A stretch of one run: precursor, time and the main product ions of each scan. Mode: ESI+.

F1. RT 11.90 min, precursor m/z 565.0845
mzs: [565.0816, 371.0550, 329.0083, 310.9979, 195.0359]
intensities: [82, 999, 134, 47, 277]

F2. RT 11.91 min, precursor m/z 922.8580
mzs: [922.8560, 651.6053, 649.5906, 623.5748, 621.5601, 367.3350]
intensities: [681, 52, 660, 999, 62, 45]

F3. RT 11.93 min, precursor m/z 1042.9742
mzs: [1042.9662, 1025.9397, 771.7193, 743.6880, 717.6727, 715.6570, 689.6420, 687.6254, 659.5927, 657.5779, 631.5638, 629.5462, 603.5325]
intensities: [999, 50, 19, 442, 53, 146, 37, 28, 29, 20, 143, 40, 185]

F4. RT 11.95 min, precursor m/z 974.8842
mzs: [974.8868, 701.6514, 675.6086, 651.5999, 649.5891, 648.7371, 647.5732, 623.5771, 621.5567]
intensities: [999, 25, 541, 23, 413, 201, 58, 55, 41]

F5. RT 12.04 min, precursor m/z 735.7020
mzs: [735.6974, 609.5376, 581.5229, 527.4818, 459.4106, 447.4202, 369.3513, 367.3544, 355.3504, 301.2890, 287.2730, 217.1963, 185.0787, 184.0726, 149.1311, 135.1220]
intensities: [999, 22, 32, 37, 66, 85, 426, 38, 18, 23, 28, 17, 46, 178, 19, 20]

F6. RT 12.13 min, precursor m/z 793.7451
mzs: [793.7463, 776.7422, 735.5818, 735.5577, 652.5429, 648.7321, 578.5283, 550.4985, 522.4595, 521.4565, 520.4441, 493.4194, 384.3712, 383.3689, 370.3545, 369.3529, 184.0731, 59.0629]
intensities: [999, 21, 24, 25, 42, 266, 22, 46, 75, 30, 27, 26, 137, 97, 37, 38, 21, 162]

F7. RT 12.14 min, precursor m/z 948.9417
mzs: [931.9044, 675.6635, 649.6467, 649.5934, 647.6322, 621.6179, 605.5521, 603.5347, 577.5182, 369.3514]
intensities: [126, 999, 593, 261, 130, 96, 80, 63, 126, 57]

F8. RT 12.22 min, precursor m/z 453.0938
mzs: [453.0965, 259.0638, 217.0172]
intensities: [231, 999, 289]

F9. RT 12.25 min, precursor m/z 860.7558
mzs: [860.7656, 843.7324, 820.6310, 802.5783, 761.5527, 603.5375, 601.5139, 589.5537, 589.5195, 587.5065, 577.5158, 575.5137, 573.4985, 563.4981, 561.4835, 549.4792, 535.4724, 184.0689]
intensities: [999, 34, 45, 100, 49, 58, 96, 28, 320, 85, 42, 276, 37, 154, 408, 73, 27, 58]

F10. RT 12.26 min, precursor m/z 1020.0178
mzs: [746.7096, 745.7077, 720.6940, 719.6909, 718.6770, 717.6743, 692.6640, 691.6541, 690.6452, 689.6447, 634.5820, 633.5840, 606.5535, 605.5499, 578.5223, 577.5196]
intensities: [315, 115, 988, 413, 999, 435, 167, 95, 98, 45, 99, 51, 831, 619, 162, 129]

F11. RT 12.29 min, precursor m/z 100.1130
mzs: [100.1144, 83.0877, 55.0574, 53.0411]
intensities: [505, 710, 999, 51]

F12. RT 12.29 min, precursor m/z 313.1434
mzs: [313.1462, 296.2320, 296.1944, 295.0839, 284.0956, 278.1831, 269.0382, 267.0900, 226.9855, 205.0830, 194.1232, 187.0267, 149.0227, 105.0281, 104.9913, 91.0555, 65.0410, 62.9830]
intensities: [234, 123, 105, 199, 180, 51, 81, 150, 123, 164, 57, 77, 999, 166, 52, 715, 57, 97]

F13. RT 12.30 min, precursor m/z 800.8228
mzs: [800.8209, 532.5453, 530.5591, 504.5125, 502.5346, 412.0501, 264.2696]
intensities: [999, 595, 25, 25, 584, 37, 54]

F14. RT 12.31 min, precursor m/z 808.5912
mzs: [808.5795, 775.6096, 773.6288, 749.5038, 625.5176, 603.5310, 577.5162, 563.4925, 549.4885, 537.4881, 535.4689, 532.5195, 523.4788, 521.4695, 509.4525, 369.3498, 184.0763, 146.9822]
intensities: [999, 5, 5, 101, 78, 28, 7, 20, 29, 36, 25, 9, 9, 12, 9, 10, 25, 20]

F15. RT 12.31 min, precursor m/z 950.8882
mzs: [950.8878, 677.6235, 651.6072, 649.5920, 623.5756, 369.3521, 367.3355]
intensities: [999, 55, 721, 710, 184, 33, 30]

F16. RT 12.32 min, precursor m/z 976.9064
mzs: [976.9023, 703.6451, 677.6212, 675.6053, 651.6108, 649.5871, 623.5748, 621.5619]
intensities: [999, 39, 301, 61, 88, 710, 86, 161]

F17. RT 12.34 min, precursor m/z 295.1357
mzs: [237.0841, 196.0399, 195.0368, 134.9789, 116.9688]
intensities: [973, 48, 999, 65, 590]

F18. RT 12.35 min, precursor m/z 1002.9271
mzs: [1002.9218, 985.9059, 808.5839, 729.6703, 717.6826, 703.6381, 701.6237, 689.6561, 677.6276, 675.6080, 651.6089, 649.5922, 647.5782, 623.5772, 621.5542, 593.5345, 591.5477, 367.3368]
intensities: [999, 26, 41, 21, 20, 125, 17, 18, 43, 91, 61, 219, 133, 146, 123, 15, 15, 23]

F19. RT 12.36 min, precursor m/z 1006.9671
mzs: [1006.9659, 812.6187, 733.7089, 719.6904, 705.6757, 691.6578, 677.6467, 621.5804, 607.5698, 593.5486, 579.5297, 565.5188]
intensities: [999, 10, 88, 132, 163, 72, 37, 26, 21, 178, 21, 27]

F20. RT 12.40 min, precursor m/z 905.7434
mzs: [905.7457, 632.5695, 631.5643, 606.5497, 605.5450, 604.5378, 603.5347, 578.5234, 577.5161]
intensities: [999, 120, 60, 998, 604, 490, 236, 97, 68]

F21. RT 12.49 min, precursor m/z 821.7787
mzs: [804.6867, 763.6049, 604.5356, 603.5347, 578.5624, 578.5222, 577.5184, 576.5004, 575.5056, 550.4891, 549.4844, 548.4715, 547.4693, 523.4791, 522.4581, 521.4521, 410.3982, 59.0628]
intensities: [55, 101, 79, 43, 44, 105, 97, 371, 261, 999, 574, 596, 286, 44, 582, 384, 50, 841]

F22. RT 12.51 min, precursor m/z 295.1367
mzs: [237.0839, 196.0403, 195.0362, 134.9790, 116.9685]
intensities: [999, 45, 985, 68, 580]

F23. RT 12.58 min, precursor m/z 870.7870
mzs: [676.7672, 634.7179]
intensities: [999, 86]

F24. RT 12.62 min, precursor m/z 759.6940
mzs: [759.6968, 565.6620, 391.3538, 371.0511, 195.0352, 185.0762, 184.0730]
intensities: [999, 8, 35, 12, 8, 26, 145]

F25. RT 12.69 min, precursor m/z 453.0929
mzs: [453.0935, 259.0655, 217.0186]
intensities: [280, 999, 321]

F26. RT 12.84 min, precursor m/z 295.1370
mzs: [237.0838, 196.0399, 195.0364, 134.9787, 116.9684]
intensities: [965, 49, 999, 68, 596]

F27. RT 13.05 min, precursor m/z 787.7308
mzs: [787.7284, 593.6904, 593.6752, 592.6742, 419.3858, 185.0755, 184.0735]
intensities: [999, 12, 18, 7, 20, 19, 158]

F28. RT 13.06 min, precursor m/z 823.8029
mzs: [806.7441, 764.5985, 763.5656, 578.5232, 577.5154, 552.5051, 551.5024, 550.4910, 549.4852, 524.4738, 523.4708, 59.0631]
intensities: [45, 90, 45, 388, 134, 401, 187, 999, 476, 351, 161, 145]

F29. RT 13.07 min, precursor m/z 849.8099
mzs: [832.7469, 604.5363, 603.5302, 578.5206, 577.5185, 576.5062, 575.4996, 552.4956, 551.5062, 550.4927, 549.4880]
intensities: [68, 210, 61, 784, 403, 694, 303, 61, 53, 999, 556]

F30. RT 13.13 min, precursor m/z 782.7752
mzs: [782.7733, 723.4907, 599.4996, 369.3514]
intensities: [231, 59, 44, 999]

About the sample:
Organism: Homo sapiens
Run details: method: positive mode QTOF; strain: HepG2; material: cultured liver cells
Study: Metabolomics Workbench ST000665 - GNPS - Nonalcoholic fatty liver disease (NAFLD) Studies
